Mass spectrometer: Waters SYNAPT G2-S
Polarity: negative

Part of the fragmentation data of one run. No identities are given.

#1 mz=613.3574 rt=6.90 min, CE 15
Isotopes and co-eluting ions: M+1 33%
[85.029,1%]
[113.025,1%]
[407.280,1%]
[613.357,100%]

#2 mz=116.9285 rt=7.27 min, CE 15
[86.238,13%]
[99.926,100%]
[100.924,11%]
[116.929,66%]

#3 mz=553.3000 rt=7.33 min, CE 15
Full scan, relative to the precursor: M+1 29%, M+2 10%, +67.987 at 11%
[113.024,17%]
[133.014,14%]
[286.787,24%]
[339.127,14%]
[391.283,36%]
[417.241,16%]
[446.288,17%]
[509.275,13%]
[510.253,100%]
[511.256,17%]
[518.122,14%]
[520.248,15%]
[520.746,16%]
[553.298,47%]

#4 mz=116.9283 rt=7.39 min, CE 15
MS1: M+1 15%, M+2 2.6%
[97.057,10%]
[99.925,100%]
[101.924,22%]
[116.930,52%]

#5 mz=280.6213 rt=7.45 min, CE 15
[79.921,18%]
[96.961,78%]
[100.935,21%]
[165.069,21%]
[166.870,17%]
[194.157,25%]
[203.018,29%]
[207.859,36%]
[213.154,40%]
[216.030,56%]
[220.182,23%]
[237.182,43%]
[247.812,15%]
[263.164,100%]

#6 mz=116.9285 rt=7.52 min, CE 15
[65.393,13%]
[66.566,17%]
[66.752,15%]
[91.848,15%]
[99.926,100%]
[100.928,27%]
[101.838,13%]
[116.928,59%]

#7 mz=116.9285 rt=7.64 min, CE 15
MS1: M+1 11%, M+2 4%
[95.882,6%]
[98.853,12%]
[99.926,100%]
[100.926,13%]
[101.924,17%]
[106.994,11%]
[116.929,78%]

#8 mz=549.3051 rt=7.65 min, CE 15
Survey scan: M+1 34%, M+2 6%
[94.959,3%]
[113.022,4%]
[129.971,2%]
[184.887,4%]
[346.128,2%]
[373.271,6%]
[429.265,3%]
[481.282,5%]
[487.311,5%]
[488.308,5%]
[488.318,3%]
[489.304,2%]
[532.300,2%]
[549.305,100%]

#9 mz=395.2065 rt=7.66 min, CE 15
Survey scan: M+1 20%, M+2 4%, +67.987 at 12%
[93.034,63%]
[95.011,100%]
[102.933,63%]
[113.024,55%]
[115.002,47%]
[116.927,41%]
[148.051,43%]
[158.923,40%]
[218.164,85%]
[277.175,41%]
[292.798,71%]
[326.937,45%]
[337.275,43%]
[395.211,69%]

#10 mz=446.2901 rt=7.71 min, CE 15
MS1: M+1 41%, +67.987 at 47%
[78.961,10%]
[149.002,12%]
[198.867,9%]
[245.116,10%]
[264.857,9%]
[311.976,15%]
[335.255,14%]
[355.222,9%]
[356.772,8%]
[381.229,17%]
[401.228,8%]
[431.096,18%]
[431.108,9%]
[446.287,100%]

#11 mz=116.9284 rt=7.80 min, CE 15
[73.892,6%]
[99.925,100%]
[100.006,13%]
[100.060,7%]
[100.926,14%]
[101.922,10%]
[116.929,59%]

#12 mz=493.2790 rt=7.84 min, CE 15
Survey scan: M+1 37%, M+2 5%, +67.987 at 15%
[82.096,1%]
[113.023,2%]
[202.198,2%]
[268.868,1%]
[316.201,1%]
[324.713,1%]
[384.820,2%]
[420.472,2%]
[425.214,1%]
[446.978,1%]
[449.197,1%]
[476.917,1%]
[477.977,1%]
[493.279,100%]
